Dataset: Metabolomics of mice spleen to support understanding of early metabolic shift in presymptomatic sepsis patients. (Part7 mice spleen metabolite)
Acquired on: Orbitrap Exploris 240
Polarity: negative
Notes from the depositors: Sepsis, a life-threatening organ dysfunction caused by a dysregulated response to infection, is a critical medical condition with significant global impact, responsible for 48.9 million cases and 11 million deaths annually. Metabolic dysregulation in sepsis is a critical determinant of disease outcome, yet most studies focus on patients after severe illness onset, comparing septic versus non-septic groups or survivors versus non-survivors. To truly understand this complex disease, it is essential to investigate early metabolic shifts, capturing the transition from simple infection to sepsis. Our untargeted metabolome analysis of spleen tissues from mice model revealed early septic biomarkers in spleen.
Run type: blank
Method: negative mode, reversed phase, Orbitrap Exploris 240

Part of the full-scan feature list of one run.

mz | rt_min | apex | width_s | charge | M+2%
462.878 | 7.59 | 1.0e5 | 89 | - | -
309.101 | 7.64 | 3.7e5 | 3 | 1 | -
299.198 | 7.68 | 3.6e5 | 3 | 1 | -
431.229 | 7.68 | 2.1e5 | 3 | 1 | -
100.934 | 7.69 | 1.9e6 | 20 | - | -
215.129 | 7.69 | 3.9e5 | 3 | 1 | -
329.086 | 7.70 | 1.3e5 | 3 | - | -
242.176 | 7.72 | 2.5e6 | 3 | 1 | -
199.134 | 7.72 | 2.2e5 | 3 | - | -
387.099 | 7.72 | 2.0e5 | 3 | - | -
413.975 | 7.74 | 1.1e6 | 3 | 1 | 16
102.949 | 7.74 | 8.7e5 | 3 | - | -
297.047 | 7.74 | 8.1e5 | 3 | - | -
307.856 | 7.74 | 3.5e5 | 72 | - | -
482.790 | 7.74 | 3.1e5 | 3 | 1 | -
554.719 | 7.74 | 2.1e5 | 3 | - | -
476.776 | 7.74 | 2.1e5 | 118 | - | -
404.846 | 7.74 | 1.9e5 | 76 | - | -
298.047 | 7.74 | 1.6e5 | 3 | - | -
405.943 | 7.74 | 1.0e5 | 3 | - | -
299.044 | 7.74 | 1.0e5 | 5 | - | -
281.027 | 7.75 | 1.6e5 | 3 | - | -
112.986 | 7.76 | 3.5e6 | 33 | - | -
68.996 | 7.76 | 1.7e6 | 61 | 1 | -
426.968 | 7.77 | 1.2e5 | 3 | - | -
459.980 | 7.79 | 1.8e5 | 3 | - | -
253.145 | 7.79 | 1.1e5 | 3 | - | -
383.982 | 7.83 | 5.5e6 | 3 | 1 | 11
373.953 | 7.83 | 2.1e6 | 3 | 1 | 41
396.960 | 7.83 | 4.6e5 | 3 | 1 | -
381.987 | 7.83 | 3.4e5 | 3 | - | -
451.969 | 7.83 | 1.7e5 | 3 | - | -
370.003 | 7.83 | 1.3e5 | 3 | - | -
371.958 | 7.83 | 1.2e5 | 3 | - | -
355.029 | 7.83 | 1.2e5 | 3 | - | -
363.924 | 7.83 | 1.1e5 | 3 | - | -
427.989 | 7.83 | 1.1e5 | 3 | - | -
529.802 | 7.89 | 3.6e5 | 3 | - | -
525.809 | 7.89 | 1.9e5 | 3 | - | -
253.919 | 7.89 | 1.7e5 | 66 | - | -
133.907 | 7.89 | 1.0e5 | 12 | - | -
608.809 | 7.90 | 1.4e5 | 85 | - | -
462.805 | 7.90 | 1.2e5 | 90 | - | -
145.931 | 7.93 | 5.3e6 | 5 | 1 | 1
235.926 | 7.93 | 5.0e6 | 5 | 1 | 2
221.947 | 7.93 | 3.5e6 | 5 | 1 | 1
177.957 | 7.93 | 1.6e6 | 5 | - | -
211.918 | 7.93 | 1.3e6 | 63 | - | -
352.853 | 7.93 | 4.3e5 | 3 | - | -
101.941 | 7.93 | 4.0e5 | 64 | - | -
143.935 | 7.93 | 3.1e5 | 5 | - | -
289.934 | 7.93 | 3.0e5 | 5 | - | -
252.916 | 7.93 | 2.1e5 | 6 | - | -
219.952 | 7.93 | 1.9e5 | 5 | - | -
238.937 | 7.93 | 1.8e5 | 3 | - | -
656.715 | 7.93 | 1.6e5 | 6 | - | -
420.841 | 7.93 | 1.6e5 | 13 | - | -
131.952 | 7.93 | 1.4e5 | 5 | - | -
303.913 | 7.93 | 1.4e5 | 58 | - | -
338.874 | 7.93 | 1.3e5 | 5 | - | -
498.785 | 7.93 | 1.2e5 | 3 | - | -
223.901 | 7.93 | 1.1e5 | 9 | - | -
112.986 | 7.98 | 3.1e6 | 37 | - | -
293.176 | 7.98 | 7.6e5 | 3 | 1 | -
326.903 | 7.98 | 4.0e5 | 96 | - | -
102.949 | 7.98 | 3.6e5 | 22 | - | -
428.070 | 7.98 | 2.5e5 | 3 | - | -
438.098 | 7.98 | 2.0e5 | 3 | - | -
407.169 | 7.98 | 1.0e5 | 3 | - | -
100.934 | 8.01 | 1.7e6 | 15 | - | -
207.139 | 8.01 | 9.3e5 | 3 | 1 | -
223.901 | 8.01 | 1.0e5 | 9 | - | -
239.129 | 8.02 | 2.7e5 | 3 | - | -
316.948 | 8.02 | 1.1e5 | 90 | - | -
68.996 | 8.03 | 1.4e6 | 12 | - | -
331.249 | 8.03 | 3.2e5 | 3 | - | -
521.774 | 8.03 | 1.4e5 | 74 | - | -
473.996 | 8.03 | 1.3e5 | 7 | 1 | -
429.988 | 8.05 | 1.9e5 | 3 | - | -
194.082 | 8.05 | 1.1e5 | 3 | - | -
243.160 | 8.06 | 1.5e5 | 3 | - | -
390.044 | 8.12 | 3.7e5 | 3 | - | -
380.015 | 8.12 | 2.4e5 | 3 | - | -
334.010 | 8.12 | 1.7e5 | 3 | - | -
346.054 | 8.12 | 1.6e5 | 3 | - | -
344.038 | 8.12 | 1.5e5 | 3 | - | -
227.165 | 8.12 | 1.2e5 | 4 | - | -
618.764 | 8.14 | 2.0e5 | 87 | - | -
242.944 | 8.16 | 1.8e5 | 97 | - | -
144.923 | 8.20 | 6.1e5 | 57 | - | -
186.904 | 8.20 | 1.4e5 | 21 | - | -
157.899 | 8.21 | 2.0e5 | 59 | - | -
194.082 | 8.24 | 3.5e5 | 3 | - | -
540.822 | 8.26 | 2.3e5 | 89 | - | -
620.764 | 8.26 | 1.1e5 | 74 | 1 | -
458.001 | 8.28 | 2.4e6 | 3 | 1 | 17
447.972 | 8.28 | 7.9e5 | 3 | 1 | 46
470.979 | 8.28 | 1.9e5 | 3 | - | -
456.006 | 8.28 | 1.5e5 | 3 | - | -
525.989 | 8.28 | 1.2e5 | 3 | - | -
